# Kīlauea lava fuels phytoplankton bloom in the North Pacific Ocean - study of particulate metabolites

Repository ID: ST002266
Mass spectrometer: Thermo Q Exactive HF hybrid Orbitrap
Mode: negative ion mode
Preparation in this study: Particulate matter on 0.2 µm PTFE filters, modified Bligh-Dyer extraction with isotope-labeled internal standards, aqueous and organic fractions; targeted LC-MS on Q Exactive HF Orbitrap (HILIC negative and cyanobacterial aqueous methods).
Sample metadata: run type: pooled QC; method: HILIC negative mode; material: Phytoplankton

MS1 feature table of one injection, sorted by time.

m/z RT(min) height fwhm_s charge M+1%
240.8708 8.13 7.0e4 10 - -
137.0267 8.13 5.3e4 12 - -
60.9667 8.15 1.6e5 9 - -
148.9610 8.15 1.6e5 37 - -
210.9316 8.15 1.0e5 20 - -
235.9537 8.15 1.0e5 31 - -
227.2013 8.15 6.8e4 5 - -
102.0549 8.16 1.7e5 73 - -
174.9402 8.16 5.4e4 6 - -
232.9246 8.18 2.7e5 43 - -
208.9343 8.18 2.3e5 42 - -
180.0522 8.18 6.3e4 9 - -
136.9358 8.18 5.6e4 6 - -
134.9596 8.19 3.3e5 66 - -
112.9982 8.19 6.2e4 10 - -
338.9097 8.21 9.1e4 16 - -
72.9919 8.21 8.4e4 21 - -
242.0784 8.22 1.6e5 13 - -
156.9958 8.22 7.0e4 30 - -
192.9508 8.22 5.2e4 10 - -
61.0358 8.24 1.6e5 11 - -
224.0450 8.25 6.3e4 11 - -
336.3282 8.27 7.0e4 10 - -
132.9834 8.28 3.3e5 39 - -
214.0816 8.28 2.3e5 7 - -
171.1383 8.31 6.4e4 6 - -
109.0397 8.33 2.0e5 12 - -
91.0290 8.33 1.4e5 8 - -
120.0557 8.33 1.1e5 10 - -
60.9738 8.33 1.0e5 19 - -
119.0340 8.33 8.6e4 17 - -
235.1212 8.33 7.2e4 7 - -
332.8597 8.34 3.5e5 32 1 18
160.0971 8.34 2.9e5 16 - -
132.9833 8.34 2.8e5 11 - -
61.0168 8.34 1.2e5 5 - -
211.2819 8.34 5.7e4 9 - -
190.0216 8.37 1.3e5 13 - -
215.1286 8.37 9.2e4 8 - -
133.0146 8.39 3.2e5 11 - -
101.0233 8.39 1.7e5 11 - -
256.7845 8.39 1.0e5 6 - -
260.7806 8.39 8.7e4 10 - -
330.8619 8.42 3.0e5 30 - -
61.0044 8.42 1.0e5 14 - -
89.0232 8.43 1.2e5 52 - -
221.8956 8.45 2.2e5 30 - -
258.7826 8.45 1.7e5 14 - -
229.9682 8.47 2.3e5 9 - -
231.9661 8.47 1.8e5 11 - -
256.8792 8.47 1.6e5 34 - -
219.8977 8.48 1.4e5 17 - -
517.6937 8.48 8.6e4 5 - -
138.0187 8.48 7.7e4 14 - -
87.0076 8.48 6.7e4 30 - -
253.8838 8.50 2.0e5 47 - -
61.0273 8.50 1.9e5 10 - -
223.8936 8.50 1.3e5 11 - -
283.1304 8.50 9.2e4 11 - -
255.8818 8.51 1.9e5 44 - -
558.7636 8.51 8.0e4 5 - -
384.6427 8.53 1.1e5 7 - -
239.1402 8.53 8.7e4 8 - -
154.0865 8.53 8.1e4 8 - -
128.0343 8.54 3.6e5 21 - -
61.0169 8.54 3.1e5 8 - -
60.9665 8.54 2.0e5 12 - -
61.0359 8.54 1.7e5 44 - -
308.6765 8.54 1.1e5 15 - -
84.0079 8.54 1.0e5 15 - -
386.6408 8.54 8.9e4 7 - -
116.0706 8.54 6.6e4 6 - -
374.8690 8.60 1.5e5 24 - -
376.8668 8.60 1.2e5 36 - -
79.0986 8.60 8.4e4 5 - -
79.9560 8.62 7.6e4 7 - -
306.6785 8.63 2.3e5 22 - -
60.9740 8.63 1.2e5 22 - -
181.8416 8.65 2.3e5 45 - -
124.1209 8.65 1.3e5 27 - -
61.0102 8.66 1.4e5 36 - -
292.0051 8.68 2.4e5 23 - -
324.7252 8.68 1.4e5 28 - -
282.7124 8.68 1.1e5 25 - -
60.9796 8.69 1.5e5 17 - -
80.9290 8.71 2.0e5 32 - -
78.9306 8.71 1.6e5 35 - -
346.7089 8.71 7.8e4 14 - -
278.7163 8.73 3.3e5 29 - -
290.0072 8.73 2.4e5 32 - -
80.9019 8.73 1.8e5 20 - -
227.7215 8.73 1.6e5 47 - -
78.9044 8.73 1.5e5 28 - -
447.5600 8.73 1.2e5 7 - -
96.9837 8.73 9.0e4 7 - -
276.7184 8.74 1.7e5 14 - -
60.9734 8.74 1.1e5 25 - -
179.8669 8.74 1.0e5 12 - -
89.0232 8.76 1.1e5 13 - -
475.8245 8.76 1.1e5 13 - -
